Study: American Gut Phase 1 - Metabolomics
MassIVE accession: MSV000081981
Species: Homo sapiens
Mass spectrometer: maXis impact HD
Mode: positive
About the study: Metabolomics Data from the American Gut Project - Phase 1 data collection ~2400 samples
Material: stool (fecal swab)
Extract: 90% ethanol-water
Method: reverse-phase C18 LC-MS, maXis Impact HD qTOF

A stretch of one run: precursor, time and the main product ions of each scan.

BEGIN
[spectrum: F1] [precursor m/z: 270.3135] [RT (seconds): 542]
85.1001; 100
100.9864; 90
101.0704; 86
107.0486; 69
230.2078; 72
247.8809; 76
END

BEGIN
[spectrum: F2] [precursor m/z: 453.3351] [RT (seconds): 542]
87.0444; 12
98.9834; 100
132.0979; 11
187.0293; 16
189.1642; 9
193.0783; 17
205.0520; 8
217.1300; 13
249.2556; 11
267.1688; 22
286.9975; 10
289.0959; 14
289.1523; 9
294.0840; 15
360.9866; 7
406.3476; 7
435.3667; 12
448.4629; 9
450.1412; 9
450.2941; 12
451.3565; 8
END

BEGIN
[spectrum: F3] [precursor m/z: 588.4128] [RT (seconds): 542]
81.0300; 86
98.9840; 71
135.0994; 59
176.1331; 45
244.1618; 64
262.1968; 54
267.8630; 66
268.1778; 61
269.1993; 75
302.1117; 66
305.8228; 46
323.1230; 57
331.2128; 68
358.2908; 54
359.0244; 59
389.2013; 46
451.3028; 64
458.2933; 55
475.1895; 64
494.5183; 52
495.8275; 52
586.0458; 100
END

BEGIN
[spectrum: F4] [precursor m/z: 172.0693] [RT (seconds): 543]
125.0735; 10
128.0793; 8
130.0620; 100
130.1057; 8
131.0525; 5
156.0939; 10
172.0698; 18
END

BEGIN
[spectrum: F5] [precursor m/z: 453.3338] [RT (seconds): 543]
77.0397; 5
98.9825; 49
116.9923; 10
117.0914; 6
132.1023; 7
149.0198; 6
187.0355; 54
267.1636; 7
268.1787; 6
284.7939; 5
321.2530; 7
411.3589; 5
428.2226; 4
450.4014; 5
451.2125; 4
451.2419; 5
451.2972; 7
453.3295; 100
END

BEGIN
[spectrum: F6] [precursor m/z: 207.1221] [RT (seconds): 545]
83.0558; 15
124.0846; 8
146.0969; 4
147.0473; 6
148.0876; 45
149.0712; 12
150.0624; 9
164.1085; 6
165.1117; 83
166.0760; 4
166.1167; 10
204.0762; 10
207.1221; 100
END

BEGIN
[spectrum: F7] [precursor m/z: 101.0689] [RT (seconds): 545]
100.0736; 34
100.9868; 10
101.0710; 100
101.1076; 7
END

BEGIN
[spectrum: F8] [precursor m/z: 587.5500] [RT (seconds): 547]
81.0298; 3
99.0781; 5
101.0936; 6
117.0912; 25
118.0915; 7
135.1018; 3
137.1034; 3
152.0899; 6
154.0924; 3
175.1315; 23
176.1374; 3
204.1512; 7
233.1758; 9
268.2227; 3
269.2490; 4
286.2162; 4
291.2147; 7
407.2934; 3
415.2714; 3
517.1256; 3
558.0208; 5
587.5497; 100
END

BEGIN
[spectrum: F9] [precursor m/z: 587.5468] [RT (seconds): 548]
87.0410; 3
99.0816; 2
101.0946; 4
108.0860; 2
115.0703; 2
117.0902; 24
146.1134; 6
149.0600; 2
150.1303; 2
153.1061; 2
175.1315; 15
199.1693; 3
204.1518; 6
215.1406; 2
233.1745; 6
255.1588; 3
291.2133; 4
305.2519; 3
349.2565; 2
585.3658; 2
585.4326; 3
587.5504; 100
END

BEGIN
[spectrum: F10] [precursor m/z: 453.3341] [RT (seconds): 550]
95.0839; 4
97.9861; 4
98.9843; 6
125.1313; 6
129.0899; 4
153.1284; 10
173.1537; 14
186.2205; 4
187.0349; 96
187.2369; 4
188.0405; 6
200.1818; 5
206.1901; 5
228.2724; 4
265.2551; 20
269.1778; 5
283.2617; 7
284.2716; 8
425.0119; 5
435.3655; 10
436.3062; 5
453.3302; 100
END

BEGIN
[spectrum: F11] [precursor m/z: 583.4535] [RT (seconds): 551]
81.0301; 8
87.0509; 4
98.9845; 10
117.0898; 4
148.0491; 5
148.0830; 6
150.1031; 4
152.1099; 3
165.0975; 3
216.0167; 4
240.8925; 3
263.0195; 3
281.1258; 3
309.9431; 3
438.2845; 3
477.3178; 4
535.5385; 4
580.2556; 5
580.5666; 3
581.4218; 13
581.9193; 6
583.4572; 100
END

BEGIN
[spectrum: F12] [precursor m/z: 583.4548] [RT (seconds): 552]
98.9773; 7
99.9878; 3
117.0884; 8
148.0883; 5
148.1229; 3
149.1051; 3
175.1314; 5
198.8970; 3
199.0561; 3
233.1185; 3
233.1753; 4
280.2601; 3
310.3043; 3
350.9691; 3
514.7022; 3
558.0115; 3
580.2452; 3
580.5187; 4
581.4196; 10
581.5047; 4
581.9246; 8
583.4531; 100
END

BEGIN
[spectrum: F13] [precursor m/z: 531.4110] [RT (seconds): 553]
97.0599; 3
100.0734; 4
101.0708; 100
101.0948; 4
102.0749; 3
171.1147; 4
198.9103; 6
203.1086; 4
238.2523; 4
261.2277; 3
266.1326; 4
278.1903; 6
291.9409; 4
311.2426; 3
349.3232; 7
367.3511; 5
486.4933; 4
488.4362; 3
513.5074; 12
529.2551; 4
529.3232; 5
529.3702; 17
END

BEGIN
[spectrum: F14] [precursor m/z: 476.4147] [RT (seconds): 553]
98.9835; 100
116.9938; 8
140.0636; 2
148.0492; 3
151.0756; 3
166.0539; 2
166.1660; 2
167.0699; 9
251.0515; 2
267.1706; 21
268.1885; 3
305.2253; 3
311.1333; 2
403.3844; 2
405.7584; 2
431.3508; 24
432.3571; 18
435.3608; 19
436.3468; 3
436.3684; 4
437.3775; 3
459.2719; 2
END

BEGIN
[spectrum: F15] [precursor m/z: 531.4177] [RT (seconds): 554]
87.0411; 4
87.0533; 5
94.0655; 4
95.0670; 5
98.0706; 10
101.0701; 100
102.0740; 10
102.1260; 7
135.0096; 6
147.0905; 4
149.1032; 4
167.0691; 9
207.1042; 6
209.1264; 4
251.9956; 4
331.0975; 5
333.2077; 5
435.3521; 6
513.5178; 10
529.3149; 5
529.3745; 8
529.5165; 4
END

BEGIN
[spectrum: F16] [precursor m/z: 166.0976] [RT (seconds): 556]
83.0608; 2
84.0429; 4
107.0501; 1
124.0862; 49
125.0705; 4
125.0886; 6
138.0857; 1
148.0869; 6
150.0629; 1
166.0983; 100
END

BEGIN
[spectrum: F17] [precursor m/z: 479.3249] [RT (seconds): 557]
98.9823; 100
99.9891; 3
116.9942; 7
197.2037; 2
207.1012; 2
231.1359; 2
267.1713; 11
268.1781; 2
311.1362; 2
431.3443; 6
432.3559; 3
435.3661; 11
436.3598; 10
477.3839; 4
479.3257; 25
END

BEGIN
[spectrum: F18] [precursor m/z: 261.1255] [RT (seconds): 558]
139.0902; 100
144.0580; 86
160.0688; 69
160.0977; 60
217.1448; 63
218.1026; 89
219.7984; 94
END

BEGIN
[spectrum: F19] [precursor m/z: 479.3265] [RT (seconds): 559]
98.9827; 100
116.9947; 4
188.1086; 3
267.1708; 22
311.1273; 3
364.9131; 2
381.1879; 2
381.3159; 2
435.3565; 19
436.3610; 6
476.3825; 2
479.3218; 42
END

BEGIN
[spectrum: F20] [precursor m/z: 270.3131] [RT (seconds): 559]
81.0676; 3
85.1066; 5
167.0404; 3
172.9962; 5
174.2267; 3
175.0809; 3
212.1209; 3
229.8053; 3
230.1375; 13
241.1098; 3
253.1341; 3
255.1311; 3
270.3134; 100
END

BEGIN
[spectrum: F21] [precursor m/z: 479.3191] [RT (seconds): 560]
83.0816; 2
85.1035; 3
86.1040; 2
98.9832; 100
100.9902; 2
116.9905; 4
121.0986; 3
124.9349; 4
168.0742; 2
198.1274; 3
267.1723; 26
268.1841; 3
285.1475; 2
311.1302; 4
329.1563; 2
431.3517; 4
432.3593; 3
435.3623; 11
436.3674; 6
463.8201; 2
477.4383; 3
479.3228; 43
END

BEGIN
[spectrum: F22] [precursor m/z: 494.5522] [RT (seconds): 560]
98.9830; 100
111.1158; 5
116.9934; 3
181.0812; 2
194.0151; 2
213.2486; 3
217.1284; 2
267.1733; 14
284.8139; 3
340.0417; 3
377.1919; 2
405.3467; 2
417.0258; 2
435.3669; 28
449.2811; 2
453.2961; 2
453.3282; 6
457.3375; 5
492.3351; 2
END

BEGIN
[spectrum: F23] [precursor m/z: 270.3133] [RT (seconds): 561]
85.1026; 2
148.0830; 3
158.1152; 2
187.1047; 2
227.2635; 4
230.1409; 5
231.0902; 1
246.0254; 2
252.1154; 2
268.2597; 2
270.3151; 100
END

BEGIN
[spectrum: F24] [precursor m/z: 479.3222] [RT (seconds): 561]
89.0606; 5
98.9835; 100
118.0929; 3
124.9265; 4
198.1192; 3
224.0803; 3
244.1298; 4
256.2649; 4
267.1660; 19
268.1768; 2
310.7948; 4
311.1381; 7
331.1951; 3
337.2750; 4
420.2307; 2
431.3536; 2
435.3570; 22
436.3464; 6
437.3665; 5
441.2914; 2
476.3305; 4
479.3228; 69
END

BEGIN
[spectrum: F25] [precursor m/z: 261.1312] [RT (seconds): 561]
90.9756; 4
161.0815; 6
179.0936; 4
186.0800; 4
189.0651; 5
202.9749; 4
219.1506; 5
220.8671; 5
259.1129; 5
261.1284; 100
END

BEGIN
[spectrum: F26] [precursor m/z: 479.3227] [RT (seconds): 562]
89.0605; 3
98.9836; 100
113.1297; 3
116.9915; 7
179.0724; 3
194.0074; 3
203.1284; 3
228.2300; 3
238.2163; 3
267.1698; 14
268.0596; 4
280.1051; 3
284.2947; 2
311.1341; 2
323.2973; 3
419.4529; 3
424.2086; 3
435.3223; 2
435.3622; 15
436.3605; 7
461.7854; 2
479.3202; 79
END

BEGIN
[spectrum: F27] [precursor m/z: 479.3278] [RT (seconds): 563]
80.9738; 3
87.0424; 4
98.9831; 93
100.9891; 7
116.9926; 12
124.9412; 4
142.9435; 3
172.1113; 5
184.2039; 3
256.2627; 9
267.1759; 23
268.1746; 7
268.2926; 4
328.2140; 5
371.1437; 3
405.4490; 4
432.3557; 6
435.3587; 16
436.3630; 10
459.2776; 4
476.3076; 4
479.3208; 100
END

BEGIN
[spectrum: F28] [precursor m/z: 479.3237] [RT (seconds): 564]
75.0370; 5
80.9725; 2
98.9832; 100
116.9916; 8
124.9367; 8
169.1866; 2
202.2164; 3
211.1145; 3
221.1349; 3
239.1554; 3
256.2641; 2
267.1667; 13
285.1743; 3
311.1386; 9
312.1468; 3
353.1754; 3
421.1841; 3
429.3309; 3
435.3633; 7
436.3595; 8
477.4330; 3
479.3255; 73
END

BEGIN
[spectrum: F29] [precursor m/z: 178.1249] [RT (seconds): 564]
119.0490; 74
138.0904; 58
150.0994; 100
151.0903; 81
159.0880; 81
159.9461; 100
END

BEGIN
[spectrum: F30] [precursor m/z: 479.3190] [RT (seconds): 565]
95.0819; 2
98.9826; 100
100.9873; 4
116.9916; 3
124.9396; 2
165.9297; 3
197.0951; 2
256.2715; 4
267.1714; 8
284.2975; 5
308.9707; 3
311.1385; 11
312.1375; 4
339.2685; 3
431.3519; 4
432.3422; 2
436.3654; 7
437.3532; 3
445.4252; 2
459.2841; 3
477.0068; 3
479.3242; 70
END

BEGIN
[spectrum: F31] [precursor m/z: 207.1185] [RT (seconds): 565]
83.0584; 17
117.0663; 10
124.0846; 25
137.0556; 6
147.0485; 9
147.0983; 6
148.0876; 33
150.0667; 11
164.0856; 10
165.1120; 100
166.0991; 48
167.0822; 7
204.9830; 17
END

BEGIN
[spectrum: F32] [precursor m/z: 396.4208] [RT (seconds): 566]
124.0843; 7
168.0353; 6
172.1676; 6
173.1320; 5
185.0964; 4
226.9582; 4
229.2117; 6
235.2268; 7
239.1309; 6
257.1098; 5
271.1249; 7
284.2996; 5
290.9778; 7
348.2461; 5
349.3049; 7
358.2376; 6
393.2087; 4
394.2192; 22
396.4214; 100
END

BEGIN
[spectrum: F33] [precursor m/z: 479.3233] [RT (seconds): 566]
85.1013; 3
98.9835; 87
116.9924; 3
124.9312; 3
140.0023; 3
149.0206; 4
161.1264; 4
267.1738; 17
268.1681; 7
281.2981; 3
308.0803; 5
311.1138; 9
315.1549; 4
391.8987; 3
421.3575; 3
432.3709; 3
435.3571; 10
436.3530; 3
438.8243; 3
476.2944; 5
477.3162; 3
479.3205; 100
END

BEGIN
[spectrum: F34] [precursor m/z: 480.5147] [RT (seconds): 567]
80.9474; 3
98.9833; 42
100.9885; 2
102.0767; 3
124.9363; 5
163.1030; 4
256.9240; 2
265.1555; 2
267.1675; 6
268.1628; 3
268.8155; 3
285.2936; 3
298.3106; 2
311.1374; 3
312.1370; 3
329.1338; 3
423.1566; 2
435.3300; 5
435.3664; 5
439.9372; 3
478.8766; 3
480.5148; 100
END

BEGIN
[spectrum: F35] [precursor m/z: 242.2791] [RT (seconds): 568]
85.1007; 72
113.1369; 84
162.1052; 100
183.0542; 72
189.1575; 78
200.1042; 72
203.1164; 72
204.1659; 75
214.1001; 66
END

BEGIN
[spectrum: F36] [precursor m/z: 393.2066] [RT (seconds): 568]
126.0513; 11
169.0040; 7
190.0203; 6
213.1124; 8
292.1050; 10
303.1372; 6
349.2937; 7
391.1567; 9
391.2593; 6
393.2092; 100
END

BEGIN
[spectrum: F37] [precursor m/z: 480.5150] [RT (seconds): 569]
82.9413; 1
86.0975; 1
98.9845; 14
99.1181; 1
112.1498; 2
124.9353; 4
144.1342; 2
166.9944; 2
193.9018; 1
214.1544; 1
228.2279; 2
256.2638; 6
267.1705; 2
276.1486; 1
300.3038; 1
311.1326; 6
314.9937; 1
369.2196; 1
435.3616; 2
436.3604; 3
478.4406; 2
480.5151; 100
END

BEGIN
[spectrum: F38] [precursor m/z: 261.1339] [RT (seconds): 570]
170.1007; 9
184.0767; 8
207.1189; 8
245.0899; 6
261.1303; 100
END

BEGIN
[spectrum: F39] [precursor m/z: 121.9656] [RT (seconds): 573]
120.0862; 100
121.9664; 68
END

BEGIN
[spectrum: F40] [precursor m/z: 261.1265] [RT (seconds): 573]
178.0845; 3
203.0898; 5
214.1160; 4
217.0918; 4
219.0770; 4
219.1491; 4
242.1462; 4
244.1159; 6
245.0878; 3
259.2597; 4
261.1296; 100
END

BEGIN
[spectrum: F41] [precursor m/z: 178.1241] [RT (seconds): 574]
91.0542; 7
96.0768; 8
119.0470; 11
136.0976; 7
178.1219; 100
END

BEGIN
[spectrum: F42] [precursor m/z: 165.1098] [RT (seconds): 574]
83.0617; 8
108.0052; 4
123.0924; 5
124.0859; 100
125.0716; 3
125.8557; 5
136.0841; 6
138.0542; 5
148.0811; 6
163.1010; 4
165.1134; 54
END

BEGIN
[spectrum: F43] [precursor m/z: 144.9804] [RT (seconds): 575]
85.0354; 10
104.0467; 35
121.9655; 100
123.9595; 8
128.1077; 9
129.0301; 5
131.9612; 31
132.0693; 6
144.9809; 28
END

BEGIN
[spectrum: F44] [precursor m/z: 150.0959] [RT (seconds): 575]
83.0576; 80
92.0485; 77
93.9802; 51
122.0718; 60
124.0807; 54
133.0426; 60
133.0751; 100
134.0605; 74
134.0720; 83
END

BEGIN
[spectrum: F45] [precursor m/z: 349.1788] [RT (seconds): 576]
207.1298; 7
291.1946; 6
321.1264; 5
347.1560; 6
349.1827; 100
END

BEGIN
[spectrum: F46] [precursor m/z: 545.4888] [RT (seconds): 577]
111.0868; 6
135.0798; 6
169.0217; 7
209.0387; 6
282.2789; 7
292.2026; 5
312.1238; 9
312.9524; 5
331.1794; 6
340.9295; 7
479.1091; 8
479.2128; 6
479.2757; 10
479.3242; 100
480.3235; 29
480.3618; 9
542.1493; 6
543.3444; 7
543.3745; 11
543.5532; 8
543.9465; 6
545.4940; 97
END

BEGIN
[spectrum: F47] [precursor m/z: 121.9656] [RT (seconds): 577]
121.9638; 69
122.0684; 65
122.0968; 100
END

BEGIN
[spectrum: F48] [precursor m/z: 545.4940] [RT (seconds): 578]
109.0734; 8
110.0593; 5
111.0886; 6
124.9342; 4
157.1185; 6
173.0945; 8
256.1158; 7
293.2935; 5
297.0990; 5
333.3247; 6
334.3297; 4
410.8183; 8
457.3439; 5
477.3130; 6
479.3232; 56
480.3284; 18
525.4181; 4
528.4716; 4
543.4067; 15
543.5486; 6
543.9017; 12
545.4896; 100
END

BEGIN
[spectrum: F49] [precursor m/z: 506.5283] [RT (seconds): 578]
98.9807; 18
162.9089; 7
249.1708; 8
256.2459; 7
262.2551; 8
268.2967; 6
269.0327; 7
295.2929; 6
324.3291; 6
336.9368; 10
345.0479; 7
347.1427; 7
389.1901; 15
457.2748; 8
461.3728; 8
503.2724; 48
503.3427; 9
503.5263; 9
504.2838; 9
504.5078; 8
504.9683; 6
506.5306; 100
END

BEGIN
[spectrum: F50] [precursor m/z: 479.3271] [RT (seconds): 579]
89.0580; 1
98.9837; 28
100.9869; 1
112.9389; 1
124.9348; 2
228.2336; 1
256.2607; 3
257.2677; 2
267.1683; 5
279.7074; 1
311.1360; 2
312.1385; 2
314.0421; 1
314.1509; 1
345.2343; 1
401.2484; 1
415.2557; 1
431.3698; 1
435.3611; 2
476.5119; 1
477.3116; 2
479.3242; 100
END

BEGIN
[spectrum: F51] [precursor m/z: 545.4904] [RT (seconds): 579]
97.0789; 5
107.0831; 5
110.0703; 5
124.9377; 5
151.0156; 5
212.0320; 5
268.2878; 5
295.0957; 5
311.1351; 12
347.3432; 5
364.9842; 5
376.0907; 7
435.3606; 6
446.4107; 6
479.3247; 64
480.3262; 31
520.3383; 5
527.5047; 7
542.4551; 7
543.3533; 5
543.3875; 12
545.4915; 100
END

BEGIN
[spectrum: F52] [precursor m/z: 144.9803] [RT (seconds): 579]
104.0435; 9
121.9649; 100
131.9617; 28
144.9808; 36
END

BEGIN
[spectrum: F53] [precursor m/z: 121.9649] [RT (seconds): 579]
108.0688; 62
121.9640; 100
END

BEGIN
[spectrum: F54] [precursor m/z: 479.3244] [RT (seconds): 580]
98.9833; 20
124.9354; 3
142.0591; 1
150.0687; 2
210.2241; 1
256.2664; 1
267.1721; 2
268.1749; 1
311.0528; 1
311.1338; 6
328.1123; 1
328.7016; 1
342.7707; 1
431.3554; 2
431.7438; 1
435.3604; 3
436.3570; 1
441.3872; 1
459.2659; 1
459.3023; 1
477.2150; 1
479.3250; 100
END

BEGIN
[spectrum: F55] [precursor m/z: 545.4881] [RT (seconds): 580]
86.0993; 5
87.0426; 6
101.0617; 6
143.0283; 7
147.1285; 5
173.0805; 5
280.2697; 5
311.1339; 5
319.2941; 4
423.0587; 7
430.4192; 4
446.3575; 4
479.2648; 4
479.3246; 53
480.3336; 19
481.2806; 6
482.3356; 4
539.3363; 10
543.3438; 7
543.4694; 5
543.5654; 4
545.4935; 100
END

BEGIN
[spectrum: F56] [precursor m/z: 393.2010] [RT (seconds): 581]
90.9760; 40
158.9617; 47
187.0149; 37
195.1232; 44
223.1034; 49
226.9549; 60
234.7405; 82
237.0262; 42
279.1914; 32
327.0527; 46
334.2084; 44
335.2242; 28
349.2986; 37
377.3251; 37
391.2228; 100
END

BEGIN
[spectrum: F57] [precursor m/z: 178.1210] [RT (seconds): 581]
91.0523; 8
119.0455; 13
120.0564; 5
121.0320; 4
139.1251; 7
151.0924; 7
178.1230; 100
END

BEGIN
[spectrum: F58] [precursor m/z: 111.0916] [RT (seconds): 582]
110.0709; 30
111.0904; 100
END

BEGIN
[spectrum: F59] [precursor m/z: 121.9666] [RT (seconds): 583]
95.0614; 100
END

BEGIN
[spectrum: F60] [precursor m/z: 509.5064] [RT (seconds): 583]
80.9489; 7
81.0665; 8
117.1042; 7
121.1022; 8
157.1228; 8
233.0137; 7
236.2531; 8
254.2476; 44
255.2509; 8
256.2647; 10
271.2723; 12
281.3052; 9
282.2796; 61
283.2650; 11
299.3037; 15
316.2542; 11
372.3250; 7
472.9965; 9
506.3566; 7
507.3338; 17
507.5296; 12
509.5084; 100
END

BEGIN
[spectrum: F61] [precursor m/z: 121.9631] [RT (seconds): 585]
83.0617; 30
121.9653; 100
END

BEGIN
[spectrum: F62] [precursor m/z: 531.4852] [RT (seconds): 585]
100.0741; 2
100.0960; 2
101.0698; 8
177.1335; 2
178.1412; 2
192.8933; 4
226.9487; 2
233.1776; 2
262.9785; 2
264.1831; 3
293.2910; 2
317.2937; 2
320.3143; 3
326.0255; 3
358.2755; 2
375.2017; 2
451.7987; 4
515.5372; 2
528.3129; 2
528.5247; 2
529.3983; 5
531.4879; 100
END

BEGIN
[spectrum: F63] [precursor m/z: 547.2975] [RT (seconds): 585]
80.9474; 5
109.0736; 6
184.0242; 5
189.0054; 5
195.1713; 5
211.0429; 6
311.1346; 8
312.2880; 6
326.8156; 9
333.3370; 7
340.9520; 7
479.2710; 7
479.3203; 100
480.3287; 22
490.4685; 7
497.3296; 6
528.2465; 5
536.0209; 6
544.3968; 11
544.4832; 8
545.3623; 11
545.5387; 8
END
